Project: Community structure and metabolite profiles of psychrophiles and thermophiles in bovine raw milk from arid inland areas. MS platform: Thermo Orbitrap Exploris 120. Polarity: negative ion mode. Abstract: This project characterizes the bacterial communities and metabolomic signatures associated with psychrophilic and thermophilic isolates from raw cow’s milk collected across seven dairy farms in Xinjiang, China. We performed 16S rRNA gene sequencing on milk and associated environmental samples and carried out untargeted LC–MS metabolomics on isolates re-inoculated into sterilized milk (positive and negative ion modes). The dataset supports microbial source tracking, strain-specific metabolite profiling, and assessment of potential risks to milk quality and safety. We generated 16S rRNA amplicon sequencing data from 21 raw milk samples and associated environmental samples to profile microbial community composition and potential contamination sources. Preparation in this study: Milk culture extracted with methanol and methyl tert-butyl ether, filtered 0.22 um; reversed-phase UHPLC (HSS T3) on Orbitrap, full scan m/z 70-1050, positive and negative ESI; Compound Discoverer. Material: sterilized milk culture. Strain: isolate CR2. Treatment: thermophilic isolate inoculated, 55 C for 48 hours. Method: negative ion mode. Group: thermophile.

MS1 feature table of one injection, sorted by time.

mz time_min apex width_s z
225.1139 3.59 2.1e4 4 -
385.1876 3.59 1.9e4 3 -
755.2057 3.60 2.7e4 2 1
183.0304 3.60 2.6e4 4 -
277.0031 3.61 1.1e5 3 1
431.1932 3.61 6.0e4 3 1
677.1232 3.61 3.4e4 3 1
631.1291 3.62 3.8e4 3 -
183.1031 3.62 1.9e4 11 -
761.0810 3.62 1.8e4 3 1
693.1008 3.62 5.7e4 3 1
681.0787 3.62 3.6e4 3 1
102.9339 3.63 2.8e4 64 -
665.0678 3.63 2.2e4 3 -
111.0203 3.63 5.2e4 4 -
632.1158 3.63 2.8e4 3 1
193.9272 3.63 1.9e4 75 -
194.9178 3.63 1.7e4 4 -
129.0561 3.64 1.0e5 13 -
538.1349 3.64 3.7e4 2 1
620.0948 3.64 2.5e4 2 1
101.0248 3.64 8.4e4 21 -
239.1295 3.64 3.4e4 4 -
421.1374 3.64 2.2e4 9 1
117.9290 3.65 1.0e5 9 -
189.0197 3.65 2.5e4 3 -
423.1802 3.65 1.8e4 2 -
433.2090 3.65 7.6e4 3 1
315.1457 3.66 2.2e4 3 -
439.1080 3.68 2.7e4 3 1
615.1410 3.69 2.2e4 3 1
111.0203 3.70 4.8e4 1 -
431.1932 3.70 4.6e4 3 1
418.1517 3.70 3.4e4 3 1
623.1639 3.70 1.0e5 3 1
130.0877 3.70 6.4e4 21 1
175.0404 3.71 2.0e4 3 -
357.1927 3.71 3.9e4 10 1
191.0355 3.73 3.7e4 3 -
447.0945 3.73 2.8e4 3 1
168.9899 3.74 4.5e4 2 -
212.9798 3.74 3.1e4 3 -
243.9872 3.75 1.1e5 2 2
111.0204 3.75 4.6e4 4 -
359.2085 3.76 2.4e4 7 -
533.1318 3.77 1.8e4 2 -
213.0158 3.80 3.6e4 3 -
168.9898 3.80 2.9e4 2 -
101.0247 3.80 8.0e4 7 -
659.1405 3.81 2.1e4 3 -
299.1871 3.81 5.4e4 4 1
741.1001 3.81 2.5e4 2 1
691.1484 3.81 1.8e4 3 1
327.2186 3.82 2.4e4 6 1
737.1447 3.82 2.2e4 3 1
753.1214 3.82 1.9e4 3 -
148.9192 3.82 1.8e4 86 -
117.9290 3.82 1.2e5 7 -
121.0298 3.82 1.1e5 2 -
201.1137 3.82 1.8e4 37 -
695.0942 3.83 2.1e4 2 1
275.9649 3.84 2.9e4 2 -
121.0298 3.84 1.6e5 3 1
225.1138 3.84 3.1e4 4 -
273.1714 3.85 3.4e4 3 1
363.0761 3.86 4.1e4 2 -
103.0404 3.86 2.5e4 5 -
319.1338 3.86 2.1e4 6 -
361.1513 3.86 2.1e4 4 -
207.0665 3.86 1.7e4 8 -
183.0052 3.87 4.4e4 11 1
355.1106 3.87 2.1e4 6 -
593.1531 3.88 2.7e5 3 1
177.0561 3.88 1.8e5 3 1
182.0099 3.88 1.3e5 8 1
725.1051 3.88 5.3e4 2 1
721.1498 3.88 2.4e4 2 1
737.1275 3.88 2.1e4 3 -
675.1560 3.88 2.1e4 2 1
378.8912 3.88 1.9e4 5 -
130.0877 3.89 6.1e4 3 -
643.1458 3.89 3.2e4 3 1
670.1647 3.89 2.7e4 2 1
431.1931 3.89 2.3e4 2 -
211.0988 3.89 2.2e4 18 -
242.9891 3.89 2.0e4 5 -
575.1423 3.89 6.0e4 5 1
450.9957 3.90 3.2e4 6 1
166.0513 3.90 2.0e4 5 -
169.0874 3.90 2.0e4 8 -
275.0543 3.90 1.8e4 5 -
341.0740 3.91 6.5e4 3 1
494.0952 3.91 6.2e4 2 1
549.0358 3.91 5.0e4 3 1
213.0261 3.91 3.2e4 31 -
114.9344 3.92 6.3e4 37 -
545.0802 3.92 1.8e4 2 -
355.1305 3.92 3.4e4 3 1
221.0824 3.93 8.2e4 3 1
357.1926 3.93 2.2e4 10 -
311.1983 3.94 3.5e4 3 1
237.0774 3.94 2.5e5 2 1
130.0877 3.95 6.4e4 6 -
228.1611 3.95 2.1e4 3 -
259.9877 3.95 1.8e4 2 -
194.0464 3.96 6.2e4 3 1
431.1931 3.96 2.2e4 2 -
470.1362 3.96 1.7e4 5 -
579.0466 3.96 5.6e4 2 1
575.0912 3.96 3.2e4 2 1
524.1062 3.96 2.0e4 2 1
341.1976 3.97 1.2e5 7 1
591.0690 3.97 3.1e4 2 1
101.0248 3.97 8.0e4 6 -
455.1504 3.97 7.2e4 3 1
418.2204 3.97 2.3e4 2 -
195.9144 3.97 2.1e4 2 -
529.0994 3.97 2.0e4 3 -
623.1639 3.98 7.7e4 2 1
653.1744 3.99 6.5e4 2 1
117.9290 3.99 1.4e5 11 -
799.2116 4.00 3.0e4 2 1
357.2404 4.00 1.5e5 3 1
431.2296 4.00 3.5e4 2 1
301.2029 4.00 3.2e4 4 1
309.0755 4.00 2.3e4 3 -
457.1667 4.00 2.2e4 3 -
769.2002 4.00 2.1e4 3 1
194.9178 4.00 2.0e4 3 -
243.1608 4.01 2.3e5 5 1
118.9272 4.01 3.8e4 30 -
285.1715 4.01 2.3e4 4 -
175.0252 4.01 1.8e4 3 -
432.1159 4.01 1.0e5 2 1
257.1765 4.02 3.3e4 3 -
194.8945 4.02 2.0e4 8 -
601.1796 4.02 2.3e4 3 1
345.2290 4.02 2.0e4 13 -
301.0726 4.02 1.9e4 2 -
257.0132 4.03 6.4e4 2 -
315.1822 4.04 4.2e4 3 1
383.0307 4.04 3.3e4 2 -
267.0880 4.04 3.3e4 2 -
287.0239 4.05 1.7e5 2 1
151.0405 4.05 2.4e4 5 -
259.9555 4.06 2.2e5 2 1
577.1584 4.06 4.3e4 2 1
301.1664 4.06 3.0e4 2 -
117.9290 4.07 1.5e5 4 -
227.1295 4.07 8.5e4 4 1
255.1608 4.07 2.5e4 5 -
637.1797 4.08 1.2e5 2 1
627.2712 4.08 2.2e4 5 -
607.1692 4.09 8.1e4 3 1
343.0829 4.09 4.7e4 3 1
197.0208 4.09 2.6e4 9 -
193.0511 4.09 1.9e4 5 -
269.1402 4.09 1.8e4 7 -
535.1640 4.10 6.1e4 2 1
411.1672 4.10 2.7e4 3 -
135.0456 4.10 1.3e5 3 1
266.0063 4.10 2.0e4 2 -
257.1400 4.11 2.6e4 3 -
213.1501 4.11 2.1e4 3 -
207.0705 4.11 2.1e4 2 -
306.0417 4.11 6.0e4 3 1
409.0244 4.12 1.4e5 2 1
401.0887 4.12 3.0e4 2 -
395.0720 4.13 2.1e4 3 -
447.1882 4.14 6.8e4 2 1
321.1716 4.14 4.5e4 2 1
271.1207 4.14 5.3e4 4 1
103.0404 4.14 1.8e4 4 -
163.0405 4.15 2.3e4 4 -
196.0255 4.16 5.7e4 4 -
186.9807 4.16 2.0e4 2 -
329.1038 4.16 3.6e4 2 1
415.1984 4.16 3.4e4 3 1
313.1665 4.17 1.1e5 3 1
144.9162 4.17 2.3e4 109 -
414.2142 4.17 2.3e4 2 -
431.0992 4.18 3.1e4 2 -
397.0605 4.18 2.1e4 2 -
769.2006 4.18 8.2e4 2 1
143.9160 4.19 1.7e5 114 -
551.2149 4.19 2.2e4 2 -
306.0415 4.19 2.0e4 2 -
400.9993 4.19 1.9e4 17 -
129.0561 4.19 1.3e5 23 -
123.9024 4.19 9.1e4 27 -
206.9440 4.19 5.6e4 3 -
111.0203 4.19 5.4e4 31 -
301.2028 4.19 4.7e4 2 1
229.1450 4.19 2.8e4 6 -
194.9248 4.19 2.0e4 21 -
174.0564 4.20 2.5e5 2 1
244.9859 4.20 1.5e5 6 1
204.9469 4.20 9.2e4 3 -
118.9272 4.20 5.0e4 35 -
379.0135 4.20 4.8e4 2 -
